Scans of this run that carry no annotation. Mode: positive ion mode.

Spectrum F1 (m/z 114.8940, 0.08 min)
strong (>30%): 72.0806 79.0540 96.0805 69.0697 97.0645 86.0960
medium (5-30%): 101.0458 74.0599

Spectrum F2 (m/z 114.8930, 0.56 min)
strong (>30%): 79.0542 72.0805 96.0804
medium (5-30%): 79.0562

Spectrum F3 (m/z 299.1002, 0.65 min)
strong (>30%): 136.0614 137.0645
medium (5-30%): 137.0585
weak (<5%): 299.0989

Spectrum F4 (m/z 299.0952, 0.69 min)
strong (>30%): 136.0615 137.0645
medium (5-30%): 137.0586
weak (<5%): 299.0990

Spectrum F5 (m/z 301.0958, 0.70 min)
strong (>30%): 136.0614 137.0646
medium (5-30%): 137.0583 136.9399
weak (<5%): 77.0218 138.0681

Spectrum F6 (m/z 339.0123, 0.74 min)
strong (>30%): 136.0614
medium (5-30%): 96.9216 298.0956

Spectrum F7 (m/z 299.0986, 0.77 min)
strong (>30%): 136.0615 137.0645
medium (5-30%): 137.0586
weak (<5%): 299.0990

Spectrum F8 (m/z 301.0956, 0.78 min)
strong (>30%): 136.0614 137.0646
medium (5-30%): 137.0584 136.9398
weak (<5%): 139.0540 87.1019

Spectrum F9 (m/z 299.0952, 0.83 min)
strong (>30%): 136.0614 137.0646
medium (5-30%): 137.0583
weak (<5%): 299.0979

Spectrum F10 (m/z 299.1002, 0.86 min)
strong (>30%): 136.0614 137.0646
medium (5-30%): 137.0584
weak (<5%): 276.2585

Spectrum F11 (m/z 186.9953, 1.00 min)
strong (>30%): 104.9921
medium (5-30%): 112.8953 58.9817
weak (<5%): 85.8908

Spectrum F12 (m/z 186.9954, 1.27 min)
strong (>30%): 104.9921
medium (5-30%): 112.8953 57.0670 114.8832 68.9883 59.9220

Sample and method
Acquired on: Thermo Fusion
Run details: method: positive ion mode; run type: standard; material: metabolite standards
Dataset: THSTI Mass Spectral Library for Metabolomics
